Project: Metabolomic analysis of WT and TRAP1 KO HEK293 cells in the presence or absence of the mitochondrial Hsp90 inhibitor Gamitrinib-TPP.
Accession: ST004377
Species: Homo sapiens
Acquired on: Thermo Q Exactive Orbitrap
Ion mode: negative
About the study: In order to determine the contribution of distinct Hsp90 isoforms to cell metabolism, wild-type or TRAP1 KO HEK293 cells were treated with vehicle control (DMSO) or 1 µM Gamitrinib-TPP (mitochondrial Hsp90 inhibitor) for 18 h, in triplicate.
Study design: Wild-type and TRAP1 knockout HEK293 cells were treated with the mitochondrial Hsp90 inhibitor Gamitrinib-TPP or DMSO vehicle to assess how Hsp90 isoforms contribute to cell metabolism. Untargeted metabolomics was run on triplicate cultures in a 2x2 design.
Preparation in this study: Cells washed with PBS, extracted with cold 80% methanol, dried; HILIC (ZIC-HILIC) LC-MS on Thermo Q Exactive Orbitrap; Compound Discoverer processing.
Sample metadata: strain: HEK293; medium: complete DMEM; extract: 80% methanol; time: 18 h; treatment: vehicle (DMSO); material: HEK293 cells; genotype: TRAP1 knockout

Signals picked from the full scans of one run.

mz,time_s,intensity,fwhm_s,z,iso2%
71.014,591,1.4e6,12,-,-
344.102,591,3.9e5,13,1,-
141.017,592,1.3e7,91,-,-
223.020,592,1.1e6,39,1,-
305.023,592,6.1e5,37,1,-
164.039,592,5.3e5,14,1,6
114.020,593,5.8e5,5,1,-
105.019,593,5.3e5,16,-,-
321.080,593,4.9e5,23,-,-
112.986,595,6.4e5,23,-,-
359.120,596,7.5e5,25,1,-
215.033,597,2.5e7,42,1,33
101.024,597,3.0e6,18,-,-
242.052,597,2.8e6,41,-,-
71.014,597,1.6e6,6,-,-
149.046,597,9.7e5,39,-,-
240.081,598,4.1e5,37,-,-
88.040,601,2.0e6,5,-,-
212.024,601,5.1e5,11,-,-
114.020,602,6.0e5,7,-,-
294.069,602,4.7e5,14,1,-
71.014,603,1.7e6,6,-,-
310.115,603,1.5e6,12,1,-
130.051,603,1.4e6,13,1,-
212.065,604,2.1e6,19,1,-
74.025,606,3.3e5,6,-,-
179.056,607,2.5e7,38,1,1
161.046,607,3.9e6,27,1,1
143.035,607,2.9e6,36,1,-
71.014,607,1.7e6,5,-,-
143.108,607,6.0e5,12,-,-
225.062,607,5.3e5,39,-,-
310.126,608,4.8e6,15,1,2
113.025,608,4.3e6,39,1,1
283.114,608,2.4e6,13,1,-
283.030,608,6.6e5,24,-,-
316.117,608,5.3e5,15,1,-
85.030,608,5.0e5,41,1,-
436.165,608,4.4e5,12,1,-
367.105,609,9.5e6,15,1,3
119.035,609,7.4e6,57,1,-
130.062,609,7.4e6,15,1,1
366.109,609,2.6e6,14,-,-
547.169,609,5.1e5,18,1,8
315.093,609,4.2e5,13,-,-
135.030,610,8.7e6,13,1,-
88.040,610,5.8e6,10,1,-
101.024,610,3.1e6,15,-,-
87.009,610,1.6e6,124,-,-
89.024,612,1.1e7,30,-,-
239.077,612,4.5e6,38,-,-
71.014,612,1.7e6,13,1,-
287.052,612,5.5e5,13,1,-
88.040,613,5.7e6,6,1,-
131.035,613,1.4e6,39,1,-
111.020,613,4.1e5,183,-,-
118.046,613,4.1e5,8,-,-
298.114,614,4.0e7,15,1,2
271.102,614,1.5e6,13,1,-
115.040,614,7.3e5,7,-,-
306.100,615,4.1e5,12,1,-
118.051,616,5.4e7,17,1,1
88.040,616,5.5e6,11,-,-
119.054,616,2.3e6,17,1,-
74.025,616,1.3e6,17,-,-
72.009,616,8.5e5,15,-,-
127.051,618,6.4e5,17,1,-
268.104,618,3.5e5,14,1,-
334.126,619,2.0e6,13,1,-
259.091,619,9.2e5,11,1,-
154.062,620,1.6e7,14,1,1
200.054,620,2.2e6,13,1,-
245.043,620,2.1e6,12,1,2
115.040,620,7.6e5,83,-,-
295.102,621,3.7e5,10,-,-
282.057,621,3.5e5,13,1,-
288.076,624,1.4e6,8,1,4
127.015,624,8.8e5,35,-,-
167.021,625,1.3e6,12,1,3
292.016,625,8.7e5,16,-,-
190.015,625,3.6e5,7,-,-
172.958,626,2.4e6,10,-,-
304.071,626,1.3e6,7,1,4
108.013,626,1.1e6,13,-,-
232.979,626,5.3e5,10,-,-
155.002,627,5.0e6,93,-,-
206.010,627,6.2e5,7,-,-
297.973,628,1.3e6,7,-,-
94.981,628,4.4e5,26,-,-
288.909,628,3.6e5,5,-,-
235.954,628,3.5e5,7,-,-
126.003,631,2.4e6,7,-,-
271.004,632,3.3e6,19,-,-
405.118,632,5.7e5,7,1,-
92.025,632,5.4e5,157,-,-
418.001,632,4.4e5,17,-,-
466.124,632,4.0e5,7,1,-
249.022,633,3.9e6,12,1,9
319.006,633,5.0e5,6,-,-
108.013,635,2.5e6,6,-,-
94.925,635,1.1e6,5,-,-
165.040,635,7.2e5,20,-,-
130.051,635,5.2e5,15,-,-
130.062,635,4.8e5,14,-,-
320.092,635,3.9e5,13,-,-
181.966,636,2.3e6,21,-,-
183.963,636,9.2e5,20,-,-
94.990,636,7.5e5,5,-,-
336.899,636,5.5e5,21,-,-
124.011,636,4.6e5,13,-,-
125.011,637,2.3e6,13,-,-
124.007,638,8.1e7,14,1,6
145.055,638,1.9e6,18,-,-
88.004,638,1.2e6,150,-,-
125.007,638,8.4e5,13,-,-
79.957,638,4.9e5,12,-,-
377.086,639,2.6e6,15,-,-
250.093,639,2.1e6,13,-,-
160.061,639,1.9e6,14,1,-
112.999,639,1.8e6,447,-,-
379.082,639,8.4e5,15,1,-
286.070,639,6.7e5,13,-,-
140.976,639,6.0e5,11,-,-
142.973,639,5.3e5,13,-,-
251.945,639,4.5e5,22,-,-
87.973,639,4.3e5,12,-,-
193.979,639,3.9e5,13,-,-
197.958,639,3.8e5,20,-,-
125.004,639,3.6e5,13,-,-
146.065,640,2.3e7,5,-,-
280.104,640,1.7e7,14,1,2
330.919,640,3.4e6,19,1,45
312.908,640,2.7e6,21,1,-
252.942,640,1.9e6,21,-,-
329.923,640,9.6e5,19,-,-
258.921,640,7.7e5,16,-,-
311.912,640,7.3e5,20,-,-
316.080,640,5.7e5,14,-,-
276.931,640,5.6e5,19,-,-
176.056,640,4.4e5,15,-,-
378.098,642,1.8e6,13,1,-
198.954,642,1.5e6,20,-,-
145.070,642,1.1e6,15,-,-
254.939,642,7.4e5,22,-,-
270.077,642,6.2e5,12,-,-
253.942,642,3.2e5,20,-,-
94.925,643,2.0e6,12,-,-
109.041,643,8.8e5,16,-,-
70.946,643,4.7e5,16,-,-
208.935,644,3.4e7,24,-,-
181.039,644,1.6e7,15,1,32
210.932,644,1.4e7,24,-,-
128.035,644,1.2e7,16,1,1
96.970,644,9.6e6,22,-,-
286.912,644,4.7e6,5,-,-
209.934,644,3.2e6,24,1,40
132.946,644,2.7e6,12,-,-
98.967,644,2.3e6,15,-,-
288.909,644,2.0e6,5,-,-
130.957,644,1.8e6,17,-,-
174.947,644,1.7e6,14,-,-
87.009,644,1.3e6,9,-,-
232.925,644,1.3e6,5,-,-
132.030,644,1.2e6,5,-,-
125.036,644,1.1e6,15,1,-
88.988,644,9.2e5,6,-,-
117.019,644,9.1e5,19,-,-
212.928,644,8.6e5,24,-,-
146.046,644,8.5e5,14,-,-
75.009,644,7.1e5,45,-,-
134.895,644,6.9e5,14,-,-
287.911,644,6.8e5,5,-,-
173.082,644,6.2e5,24,-,-
364.889,644,5.4e5,6,-,-
72.943,644,5.1e5,18,-,-
195.976,644,4.9e5,13,-,-
155.046,644,3.4e5,8,-,-
144.030,644,3.3e5,8,-,-
103.004,644,3.3e5,6,-,-
145.062,645,4.3e8,16,1,1
127.051,645,1.2e7,16,1,-
146.059,645,3.1e6,16,1,-
112.999,645,1.8e6,6,-,-
308.099,645,1.4e6,15,1,-
94.991,645,1.1e6,18,-,-
314.905,645,1.1e6,21,-,-
112.986,645,1.0e6,88,-,-
174.964,645,7.0e5,24,-,-
292.059,645,7.0e5,9,-,-
234.931,645,6.6e5,21,-,-
275.054,645,4.1e5,13,-,-
224.988,645,3.5e5,12,-,-
291.131,646,4.8e5,12,-,-
350.017,646,4.6e5,9,-,-
145.067,647,2.0e6,13,-,-
131.046,647,2.0e6,4,-,-
145.015,647,9.0e5,15,-,-
118.051,649,2.3e6,14,-,-
203.021,649,1.9e6,15,1,40
145.071,649,5.9e5,16,-,-
